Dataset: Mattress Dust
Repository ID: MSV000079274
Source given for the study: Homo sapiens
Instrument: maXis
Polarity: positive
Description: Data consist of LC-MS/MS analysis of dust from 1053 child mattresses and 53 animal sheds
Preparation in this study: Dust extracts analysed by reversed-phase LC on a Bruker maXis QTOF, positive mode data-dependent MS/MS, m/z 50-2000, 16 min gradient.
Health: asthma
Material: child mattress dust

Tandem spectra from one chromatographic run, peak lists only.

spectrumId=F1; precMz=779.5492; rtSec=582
[133.086 0.008]; [177.113 0.008]; [184.072 0.011]; [779.548 1.000]

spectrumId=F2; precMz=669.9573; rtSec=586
[133.087 1.000]; [144.076 0.486]; [166.093 0.281]; [177.113 0.613]; [210.125 0.276]
[283.260 0.499]; [311.293 0.514]

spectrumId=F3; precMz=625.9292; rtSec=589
[117.090 0.237]; [133.087 1.000]; [144.077 0.218]; [177.113 0.486]; [221.140 0.296]
[283.263 0.533]; [377.215 0.290]

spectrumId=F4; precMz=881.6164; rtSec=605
[265.161 0.024]; [881.614 1.000]

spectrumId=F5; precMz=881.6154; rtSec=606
[133.086 0.032]; [881.615 1.000]

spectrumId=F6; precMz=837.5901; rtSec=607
[184.072 0.037]; [837.588 1.000]

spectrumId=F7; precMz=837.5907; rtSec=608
[133.090 0.019]; [177.115 0.019]; [184.071 0.022]; [411.216 0.017]; [833.629 0.024]
[837.591 1.000]

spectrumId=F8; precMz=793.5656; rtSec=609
[793.564 1.000]

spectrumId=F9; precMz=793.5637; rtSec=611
[184.075 0.026]; [793.563 1.000]

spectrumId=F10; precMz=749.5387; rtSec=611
[749.421 0.023]; [749.537 1.000]

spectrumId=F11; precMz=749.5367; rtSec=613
[177.110 0.015]; [749.537 1.000]

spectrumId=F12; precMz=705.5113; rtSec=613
[184.073 0.035]; [703.481 0.020]; [705.512 1.000]

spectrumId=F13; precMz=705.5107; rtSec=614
[705.377 0.014]; [705.510 1.000]

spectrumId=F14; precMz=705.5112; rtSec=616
[705.511 1.000]

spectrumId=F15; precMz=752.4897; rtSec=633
[177.116 0.056]; [333.186 0.060]; [377.213 0.048]; [752.488 1.000]

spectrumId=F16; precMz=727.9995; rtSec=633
[133.087 1.000]; [166.090 0.812]; [177.113 0.979]

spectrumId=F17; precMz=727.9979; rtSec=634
[133.085 1.000]; [144.078 0.353]; [166.091 0.549]; [177.112 0.782]; [178.115 0.244]
[188.102 0.309]; [265.163 0.240]; [421.234 0.267]

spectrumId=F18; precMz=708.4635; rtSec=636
[133.085 0.051]; [144.078 0.052]; [166.090 0.069]; [188.105 0.038]; [221.142 0.041]
[333.187 0.031]; [377.211 0.042]; [421.240 0.030]; [708.461 1.000]

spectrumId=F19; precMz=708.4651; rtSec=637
[133.086 0.034]; [166.090 0.055]; [177.113 0.054]; [309.276 0.036]; [377.214 0.045]
[705.504 0.041]; [708.463 1.000]

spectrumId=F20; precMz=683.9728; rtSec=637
[133.087 0.972]; [144.079 0.484]; [166.089 1.000]; [177.113 0.897]; [188.102 0.925]
[333.188 0.428]; [377.214 0.710]; [419.221 0.437]; [463.260 0.512]; [680.439 0.984]

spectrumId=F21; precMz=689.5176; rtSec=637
[686.449 0.796]; [686.954 1.000]; [687.453 0.421]; [687.952 0.169]; [689.515 0.666]

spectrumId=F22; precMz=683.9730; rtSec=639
[133.088 0.824]; [144.077 1.000]; [166.089 0.821]; [177.113 0.523]; [178.117 0.289]
[188.103 0.725]; [221.139 0.466]; [377.214 0.557]; [385.368 0.339]; [680.439 0.589]

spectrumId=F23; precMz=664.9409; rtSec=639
[133.086 0.039]; [144.079 0.040]; [166.092 0.059]; [177.111 0.035]; [221.139 0.041]
[377.213 0.055]; [421.240 0.032]; [664.938 1.000]

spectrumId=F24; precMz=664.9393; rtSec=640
[133.085 0.059]; [166.092 0.076]; [177.112 0.051]; [421.244 0.042]; [664.940 1.000]

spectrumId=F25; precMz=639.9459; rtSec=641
[124.078 0.328]; [133.086 1.000]; [144.077 0.662]; [166.089 0.731]; [177.114 0.760]
[221.140 0.338]; [283.267 0.313]; [333.186 0.343]; [377.219 0.341]; [421.246 0.291]
[499.265 0.262]

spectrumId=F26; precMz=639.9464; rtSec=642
[133.087 0.731]; [144.076 0.480]; [166.091 0.486]; [177.113 1.000]; [178.110 0.256]
[188.104 0.412]; [221.137 0.408]; [289.156 0.241]; [377.213 0.364]; [419.227 0.254]
[421.250 0.448]; [499.369 0.239]

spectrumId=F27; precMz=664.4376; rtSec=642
[133.089 0.058]; [144.078 0.058]; [177.112 0.064]; [188.101 0.049]; [377.215 0.038]
[664.437 1.000]

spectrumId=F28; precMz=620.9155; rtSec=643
[133.085 0.051]; [177.115 0.057]; [620.913 1.000]

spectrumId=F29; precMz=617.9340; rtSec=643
[133.086 0.475]; [144.076 0.519]; [166.091 0.135]; [177.112 0.421]; [188.105 0.149]
[210.120 0.141]; [221.139 0.187]; [333.188 0.192]; [377.215 0.200]; [421.241 0.176]
[513.385 0.125]; [615.444 1.000]

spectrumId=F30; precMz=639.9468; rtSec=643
[133.086 1.000]; [144.076 0.571]; [177.111 0.583]; [188.107 0.369]; [221.141 0.361]
[333.192 0.644]; [377.216 0.265]
